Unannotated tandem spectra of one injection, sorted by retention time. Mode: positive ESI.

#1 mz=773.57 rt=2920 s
mz,intensity
175.1329,100
176.1363,10
184.0730,15
225.0427,6
227.2004,6
233.1746,50
234.1780,7
251.1848,6
255.2322,7
265.9614,8
291.2157,9
299.0611,9
301.1413,12
307.2625,16
309.2266,7
329.1761,8
340.3583,8
355.0699,6
359.0281,9
367.2676,8
383.2036,15
413.2658,50
414.2675,18
447.2924,3
505.3346,5
563.3754,6
621.4152,6
679.4604,9

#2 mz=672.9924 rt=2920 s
mz,intensity
199.1693,6
227.2005,100
228.2039,18
233.1747,33
234.1779,6
239.2368,16
240.2400,8
251.1854,4
264.2677,5
276.2678,4
278.2842,7
284.2943,10
285.0095,7
291.2166,9
299.0619,8
299.9682,5
307.2630,10
340.3572,4
355.0698,8
356.0706,6
357.0685,7
367.2704,5
385.2947,9
386.2992,7
576.4967,50
577.5000,20
590.5109,7
591.5153,12

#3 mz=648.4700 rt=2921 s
mz,intensity
195.0830,3
227.2003,13
228.2040,2
233.1744,17
234.1782,2
255.2316,28
264.2683,57
265.2718,12
276.2683,15
277.2721,4
278.2838,100
279.2872,24
290.2836,4
291.2160,4
292.2989,2
307.2627,2
309.2289,3
309.2782,11
310.2817,3
340.3571,9
362.1385,2
362.2358,2
367.2671,2
376.2495,3
389.1587,4
390.1671,5
518.4927,5
519.4985,2

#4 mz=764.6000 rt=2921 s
mz,intensity
167.0341,3
175.1329,5
199.1693,10
227.2004,97
228.2038,17
233.1745,2
255.2316,100
256.2350,20
257.2372,2
283.2629,10
284.2664,3
342.2998,4
393.2970,2

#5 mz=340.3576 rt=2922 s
mz,intensity
57.0707,2
67.0550,1
69.0707,1
71.0863,2
74.0972,10
75.1005,1
81.0702,1
83.0861,1
85.1018,1
95.0863,1
97.1016,1
109.1013,1
111.1173,1
340.3571,100

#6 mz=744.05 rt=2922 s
mz,intensity
157.1223,40
167.0340,24
167.0551,22
175.1329,99
184.0735,22
225.0427,26
227.2002,25
233.1746,39
239.0940,14
285.0092,54
286.0091,14
299.0614,78
300.0624,25
301.0596,16
307.2626,14
313.2734,69
314.2767,50
340.3567,15
344.9749,14
355.0697,61
356.0704,19
357.2095,17
359.0279,100
360.0280,37
361.0259,20
413.2662,32
415.2220,18
433.2326,43

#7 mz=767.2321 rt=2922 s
mz,intensity
159.1380,8
167.0340,39
171.1378,8
173.1173,7
175.1330,100
176.1365,12
184.0735,7
185.0809,20
199.1692,20
227.2006,84
228.2040,48
229.2070,13
233.1748,48
234.1780,7
255.2318,71
256.2352,51
257.2380,21
283.2624,11
284.2667,7
291.2130,9
307.2631,17
309.2280,6
313.2728,7
340.3565,9
376.3196,12
413.2654,14
508.5099,8
509.4945,14

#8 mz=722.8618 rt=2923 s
mz,intensity
155.0102,4
157.1223,7
159.1379,3
175.1329,22
176.1365,2
184.0734,2
199.1688,3
211.0371,2
227.2005,10
228.2040,5
233.1745,9
255.2318,7
256.2347,4
299.2569,3
301.1407,7
313.2733,100
314.2767,21
413.2659,26
414.2700,6
535.4731,4
687.4949,4

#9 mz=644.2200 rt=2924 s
mz,intensity
133.0857,12
149.0233,22
149.1323,3
157.1222,37
159.1382,11
171.1378,26
173.1176,6
175.1329,100
176.1362,9
191.1427,6
227.1998,8
233.1746,34
234.1781,3
251.1855,6
255.2310,11
264.0647,9
264.2681,77
276.2683,48
278.2841,28
290.2840,9
291.2160,8
304.0995,3
307.2621,8
309.2261,3
309.2780,41
362.1407,7
383.0869,5
413.2643,6

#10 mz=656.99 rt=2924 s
mz,intensity
137.1071,4
149.0232,13
157.1223,48
159.1380,11
173.1172,5
173.1325,6
175.1328,100
176.1357,7
227.2003,48
228.2038,8
233.1745,42
234.1775,5
251.1853,6
264.2680,9
265.2715,6
278.2855,7
291.2163,9
307.2609,6
309.2275,8
367.2685,7
429.2336,6
447.2921,4
505.3313,5
563.3740,5
576.4957,84
577.4992,31
578.5052,9
621.4167,6

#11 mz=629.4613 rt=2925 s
mz,intensity
175.1328,84
176.1363,7
177.0543,7
223.0629,11
225.0417,8
227.2003,100
228.2037,16
233.1744,44
264.2679,19
278.2838,33
285.0093,23
286.0093,11
287.0060,10
291.2164,10
299.0606,20
300.0620,13
301.0586,11
309.2260,6
309.2786,16
355.0692,25
356.0707,21
357.0673,23
359.0269,11
360.0289,10
361.0268,11
413.2658,14
431.2587,9
461.3059,11

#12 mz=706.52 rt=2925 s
mz,intensity
199.1694,10
222.0970,15
227.2003,100
233.1744,63
234.1788,8
251.1849,7
255.2316,4
264.0650,7
264.2678,8
278.2832,11
285.0093,7
291.2170,19
299.0619,8
299.2577,7
307.2626,17
309.2273,9
313.2733,29
340.3572,16
355.0683,8
359.0276,8
361.0262,4
362.1378,7
367.2676,7
393.2975,7
535.4721,12
649.4824,7
672.5190,22
690.5300,68

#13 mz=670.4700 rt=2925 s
mz,intensity
149.0233,62
157.1223,42
159.1381,10
167.0555,10
175.1328,100
176.1360,11
221.2260,10
225.0424,16
227.2003,99
233.1746,48
239.2366,87
240.2399,14
264.2682,29
265.2725,13
285.0085,41
299.0611,32
307.2631,11
355.0692,36
356.0688,13
359.0278,27
360.0279,20
361.0238,14
367.2826,21
385.2936,35
386.2959,11
588.4966,14
590.5137,31
591.5167,15

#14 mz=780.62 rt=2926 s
mz,intensity
167.0338,3
175.1330,2
199.1692,14
227.2004,93
228.2039,15
255.2316,100
256.2349,18
283.2628,15
284.2668,3

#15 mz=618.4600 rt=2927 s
mz,intensity
133.0861,6
149.0233,19
157.1223,46
159.1378,11
171.1379,48
173.1180,5
175.1329,100
176.1364,10
199.1690,3
215.1634,4
227.2003,60
233.1742,41
234.1783,7
251.1851,6
255.2319,7
264.2683,72
265.2720,16
278.2832,6
283.2629,77
291.2156,10
307.2625,3
309.2267,7
340.3570,12
367.2683,7
389.2486,3
447.2905,7
505.3351,6
563.3752,8

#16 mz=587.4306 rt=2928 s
mz,intensity
133.0859,13
149.0234,25
157.1223,40
158.1255,4
159.1380,7
171.1381,15
173.0719,9
174.0720,6
175.1329,100
176.1360,7
191.1429,7
227.2003,37
228.2034,24
231.1141,8
232.1138,6
233.1743,28
257.2471,25
258.2504,8
264.0648,14
283.2626,6
285.2781,14
304.0970,8
305.1035,7
309.2791,18
362.1407,15
413.2647,21
420.1802,7
536.2709,4

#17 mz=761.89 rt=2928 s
mz,intensity
175.1329,4
184.0733,4
199.1694,13
227.2004,91
255.2316,100
283.2628,17
328.2832,3
342.3004,4

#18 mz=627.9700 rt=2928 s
mz,intensity
149.0233,52
157.1223,29
171.1379,12
175.1329,62
223.0635,30
225.0425,23
227.2004,100
228.2038,15
233.1747,22
264.2681,11
278.2828,12
285.0090,61
286.0103,25
287.0065,14
299.0615,53
300.0618,15
301.0583,11
309.2784,12
355.0692,66
356.0704,22
357.0678,14
359.0277,36
360.0304,12
361.0257,11
431.2578,9
461.3060,16
621.4178,8
625.4619,9

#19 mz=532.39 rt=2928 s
mz,intensity
149.0235,12
155.0104,14
157.1221,24
175.1328,51
177.0883,18
183.0414,14
227.2003,65
233.1733,14
235.9772,30
245.9820,11
251.0471,12
253.9873,27
268.9581,10
301.1403,36
302.1440,11
307.9611,12
338.1906,18
339.1961,10
353.2130,12
356.2099,10
357.2094,17
362.1395,13
371.2241,34
411.2180,13
413.2699,100
414.2731,36
426.7971,14
458.3851,14

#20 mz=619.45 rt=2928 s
mz,intensity
171.1379,67
172.1413,6
173.1173,3
175.1328,98
176.1364,10
199.1690,6
227.2003,77
228.2031,8
233.1745,40
234.1777,8
251.1853,7
255.2319,7
264.2686,23
265.2727,17
283.2625,100
284.2662,16
291.2166,10
304.0949,3
307.2617,3
309.2281,3
340.3567,12
362.1386,3
367.2680,9
389.2479,6
447.2913,9
505.3342,7
563.3744,10
603.5450,3

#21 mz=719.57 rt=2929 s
mz,intensity
149.0233,33
150.0267,3
167.0338,4
175.1330,5
184.0733,3
195.0029,4
227.2004,94
228.2038,15
233.1746,2
255.2316,100
256.2350,19

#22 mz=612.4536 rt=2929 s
mz,intensity
133.0860,12
149.0233,34
157.1223,44
159.1378,9
175.1329,100
176.1359,11
227.2005,75
228.2034,9
233.1745,41
239.0943,16
264.2679,11
271.2620,9
285.0093,40
286.0095,14
287.0069,10
291.2162,9
299.0615,32
300.0623,12
301.0594,9
355.0697,30
356.0702,21
357.0690,17
499.2396,14
525.1750,10
526.1819,17
527.1860,11
537.2108,24
538.2144,11

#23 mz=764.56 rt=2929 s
mz,intensity
167.0338,2
175.1329,5
184.0732,2
199.1693,13
227.2003,93
228.2037,17
255.2316,100
256.2349,21
257.2379,2
283.2627,16
284.2650,4
342.2985,3
393.2962,3

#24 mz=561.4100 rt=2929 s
mz,intensity
117.0913,23
118.0950,2
136.0619,7
137.0458,5
149.0234,12
150.0270,4
157.1224,8
167.0340,2
171.0993,8
171.1381,2
173.0789,6
175.1330,15
227.2004,100
228.2038,19
229.2061,2
233.1743,5
255.2319,3
283.2628,4
301.1407,6
363.1720,4
413.2661,20
500.4322,5
501.4341,3
559.5038,2

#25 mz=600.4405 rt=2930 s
mz,intensity
171.1379,40
175.1329,100
176.1363,12
227.2007,8
233.1747,49
234.1777,7
251.1857,7
255.2317,12
257.2482,6
264.0650,6
271.2627,9
285.2780,7
289.9531,4
291.2164,11
299.2935,6
309.2271,8
309.2785,64
331.2098,5
362.1396,6
367.2686,7
389.2499,13
413.2659,20
414.2706,5
425.3100,5
447.2918,19
505.3352,16
506.3388,4
563.3766,14

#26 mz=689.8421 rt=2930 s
mz,intensity
149.0233,64
150.0267,9
157.1223,36
159.1378,10
167.0342,8
171.1377,7
175.1329,100
176.1361,12
184.0733,12
223.0627,7
225.0424,9
227.2004,30
233.1746,45
251.1852,7
285.0088,9
291.2168,8
299.0614,19
300.0616,10
301.0601,10
307.2630,7
309.2262,7
309.2778,8
355.0692,12
356.0704,10
357.0677,13
393.2968,8
413.2655,9
447.2936,7

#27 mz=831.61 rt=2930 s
mz,intensity
175.1329,100
176.1359,11
184.0733,12
199.1691,54
219.1743,24
225.0426,15
227.1999,19
233.1742,42
239.0950,8
285.0098,14
291.2155,11
299.0615,26
301.1397,10
307.2623,23
309.2785,54
355.0700,17
359.0268,18
367.2690,7
413.2662,30
414.2690,8
429.2328,8
441.2979,22
442.3014,7
443.2430,10
546.4877,10
679.4546,7
829.5995,54
831.6088,12

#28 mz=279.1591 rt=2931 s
mz,intensity
57.0707,14
71.0863,3
72.9378,3
81.0008,3
90.9482,4
109.0319,2
118.9428,34
136.9532,22
149.0233,100
150.0266,10
160.9895,30
177.0049,3
179.0001,60
180.0026,4

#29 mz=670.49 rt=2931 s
mz,intensity
149.0234,54
157.1222,31
175.1328,93
221.2262,13
223.0632,10
225.0424,12
227.2003,100
233.1748,36
239.2367,99
240.2402,19
264.2679,31
265.2716,11
285.0091,24
286.0092,10
291.2159,9
299.0615,26
355.0692,27
356.0692,10
359.0277,19
360.0282,9
361.0255,11
367.2834,27
385.2945,45
386.3024,15
588.4955,10
589.4974,9
590.5099,29
591.5143,10

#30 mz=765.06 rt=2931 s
mz,intensity
167.0338,4
175.1329,6
199.1692,13
227.2004,93
228.2038,19
233.1740,3
255.2316,100
256.2350,20
257.2370,2
283.2627,15
284.2663,4
342.2998,4

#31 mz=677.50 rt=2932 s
mz,intensity
149.0234,33
157.1223,47
159.1378,11
173.1326,9
175.1329,100
176.1362,11
177.1638,10
184.0733,20
227.2003,20
233.1745,46
241.2160,10
255.2318,17
259.2418,15
264.2683,10
268.2633,15
276.2686,9
278.2839,21
282.2793,11
290.2841,10
291.2172,10
340.3565,18
393.3010,17
447.2916,9
505.3333,11
549.3131,9
563.3750,9
621.4169,10
675.4225,44

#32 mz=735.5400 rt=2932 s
mz,intensity
175.1326,2
227.2004,92
228.2039,11
255.2316,100
256.2348,12

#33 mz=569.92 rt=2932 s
mz,intensity
118.0949,11
133.0858,21
149.0233,59
157.1223,52
159.1380,11
163.1331,8
167.0340,11
174.0722,4
175.1329,97
176.1362,10
182.1903,7
227.2003,100
228.2045,19
233.1747,30
251.1854,8
257.2470,57
258.2502,10
264.0650,10
266.9569,6
285.2789,8
304.0994,7
309.2788,21
362.1401,8
413.2658,11
422.8042,14
427.8301,4
483.8171,4
505.3318,4

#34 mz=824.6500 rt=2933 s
mz,intensity
171.1378,2
175.1329,10
184.0733,4
199.1691,40
200.1726,5
227.2003,93
228.2036,15
233.1743,5
255.2315,100
256.2347,17
283.2627,47
284.2662,9
307.2623,3
311.2937,4

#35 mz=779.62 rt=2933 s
mz,intensity
167.0340,3
175.1329,2
199.1693,12
227.2004,95
228.2038,10
255.2316,100
256.2350,12
283.2628,14

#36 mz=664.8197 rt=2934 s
mz,intensity
149.0232,8
149.0448,4
157.1224,17
159.1380,3
175.1329,43
225.0423,5
227.2004,26
228.2033,3
233.1743,13
239.0939,4
255.2320,3
264.2684,49
265.2715,10
276.2681,15
277.2712,5
278.2839,100
279.2876,19
285.0103,8
290.2839,10
299.0606,4
307.2620,4
359.0279,29
376.2506,2
439.2029,5
495.2641,16
496.2702,6
532.5060,6
551.3298,5

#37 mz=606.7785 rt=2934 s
mz,intensity
133.0858,21
149.0233,23
157.1224,44
159.1382,4
171.1379,11
175.1329,100
176.1361,10
211.9767,4
225.0426,4
227.2016,17
233.1744,35
239.0948,8
264.0642,4
265.9618,10
266.9584,18
283.2631,4
285.0092,11
291.2159,4
304.0963,4
309.2272,9
323.0946,7
355.0692,9
359.0264,11
362.1385,4
439.2010,7
439.3918,4
495.2667,17
496.2685,4

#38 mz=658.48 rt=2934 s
mz,intensity
149.0233,17
157.1222,50
158.1252,4
159.1379,6
173.1323,45
174.1357,4
175.1328,100
176.1363,7
185.1326,4
227.2002,32
228.2036,4
233.1746,35
234.1779,5
264.2684,15
276.2675,12
278.2840,29
290.2844,22
307.2615,5
357.2414,13
367.2694,4
447.2928,11
464.2357,5
505.3345,4
530.4908,4
563.3728,4
576.4953,49
577.4977,20
578.5000,5

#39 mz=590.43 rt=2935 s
mz,intensity
173.1174,6
174.0716,6
175.1328,100
176.1363,10
183.0416,60
201.0520,7
227.2003,16
231.1138,6
233.1743,38
238.2526,10
250.2529,13
252.2681,8
264.0642,7
264.2679,8
285.0094,6
304.0985,6
309.2263,9
357.3508,16
362.1415,9
367.2676,8
375.3610,8
413.2649,25
414.2679,8
449.3983,36
572.5317,6
573.5358,26
574.5348,9
588.4397,7

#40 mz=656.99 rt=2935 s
mz,intensity
149.0233,18
157.1221,46
159.1375,10
173.1322,48
174.1356,5
175.1328,100
176.1360,11
185.1320,5
227.2001,49
228.2034,8
233.1746,43
234.1772,5
251.1851,7
264.0647,5
264.2673,9
276.2680,6
278.2835,6
291.2167,9
307.2614,8
357.2423,12
367.2687,6
425.3092,6
505.3346,6
563.3744,5
576.4962,63
577.4985,25
578.5073,9
621.4135,6

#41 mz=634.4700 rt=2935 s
mz,intensity
133.0860,2
149.0233,5
157.1223,5
175.1329,13
227.2004,3
233.1744,6
255.2315,3
264.2683,100
265.2717,20
278.2837,5
282.2788,3
362.2349,3
457.2641,4

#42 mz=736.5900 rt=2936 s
mz,intensity
227.2003,96
228.2037,16
255.2315,100
256.2349,19

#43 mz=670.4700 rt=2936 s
mz,intensity
149.0233,54
157.1222,36
159.1379,10
175.1329,100
176.1362,11
221.2257,10
223.0634,10
225.0426,14
227.2004,96
233.1747,56
239.2368,99
240.2402,15
264.2685,23
285.0089,27
291.2159,15
299.0614,26
355.0695,28
356.0701,13
359.0283,31
360.0277,22
361.0248,20
367.2848,20
385.2941,51
386.2982,13
588.4963,22
589.4995,12
590.5109,48
591.5133,17

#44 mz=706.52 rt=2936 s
mz,intensity
199.1692,13
227.2004,100
233.1742,53
234.1779,8
251.1849,9
255.2311,10
264.0641,4
264.2680,11
278.2836,14
282.2784,11
285.0099,8
287.0061,4
291.2156,12
294.2784,7
296.2921,6
299.0607,7
307.2626,16
309.2266,10
313.2741,12
355.0694,9
357.0656,6
359.0276,7
367.2674,7
393.2964,4
535.4725,20
537.4854,8
672.5149,7
690.5253,17

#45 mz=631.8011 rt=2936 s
mz,intensity
133.0860,3
149.0232,13
157.1223,11
175.1328,21
176.1363,2
227.2004,3
233.1744,9
255.2319,2
264.2682,100
278.2838,12
279.2860,2
362.2365,3
457.2623,4

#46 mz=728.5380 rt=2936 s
mz,intensity
157.1223,17
159.1379,4
167.0340,7
175.1329,46
176.1365,5
184.0731,5
195.0029,3
219.1739,5
223.0636,3
225.0420,3
227.2002,3
233.1745,22
255.2314,3
291.2156,5
299.0608,5
299.2578,6
307.2628,7
313.2729,5
340.3570,100
356.2117,7
357.2094,7
359.0277,5
374.2227,3
518.2866,4
534.2809,7
537.4882,15
538.4908,11
679.4637,3

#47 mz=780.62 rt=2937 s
mz,intensity
199.1693,8
227.2005,96
228.2038,14
255.2317,100
256.2350,18
283.2629,9

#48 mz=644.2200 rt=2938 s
mz,intensity
133.0860,9
149.0231,21
157.1221,38
159.1377,9
171.1379,47
173.1172,7
175.1329,100
176.1356,10
227.2002,6
233.1745,36
253.1417,5
255.2313,13
264.0647,9
264.2682,60
276.2683,43
278.2839,41
290.2838,57
304.0967,6
307.2623,8
309.2785,67
362.1392,11
367.2675,3
389.2487,5
413.2642,7
447.2910,5
505.3328,7
563.3760,7
621.4175,7

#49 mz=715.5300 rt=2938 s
mz,intensity
149.0234,39
157.1223,20
175.1329,45
176.1363,6
184.0732,22
195.0029,18
195.0839,21
227.2004,39
233.1746,20
299.1094,9
300.1166,6
301.1250,9
307.2635,6
331.0816,9
439.1392,6
464.2370,15
465.2408,5
504.2682,10
505.2735,6
518.2863,5
520.3000,100
521.3035,40
522.3023,8
523.4696,9
524.4749,34
525.4778,8
658.3141,18
659.3163,12

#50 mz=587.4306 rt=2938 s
mz,intensity
133.0860,10
149.0232,17
157.1223,51
159.1378,7
171.1376,11
173.0719,10
174.0722,10
175.1328,100
176.1361,9
203.0919,9
227.2002,38
228.2035,26
231.1136,9
233.1745,32
257.2466,8
264.0651,14
283.2633,8
291.2162,8
301.1403,9
304.0963,8
305.1043,9
309.2789,16
362.1389,18
413.2657,35
420.1811,8
505.3343,7
563.3757,6
587.4374,25

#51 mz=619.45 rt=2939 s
mz,intensity
171.1380,25
172.1412,3
173.1174,6
175.1329,100
176.1361,12
199.1689,5
227.2005,56
228.2037,3
233.1745,45
234.1785,6
251.1855,8
255.2314,6
264.0642,3
264.2686,21
265.2714,14
283.2628,41
284.2662,7
291.2163,8
307.2623,3
309.2267,9
362.1394,7
367.2680,8
389.2503,5
425.3117,3
505.3322,6
563.3759,6
572.5393,3
603.5460,6

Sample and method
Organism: Theonella swinhoei
Acquired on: Q Exactive
Strain: yellow chemotype
Material: whole sponge
Title: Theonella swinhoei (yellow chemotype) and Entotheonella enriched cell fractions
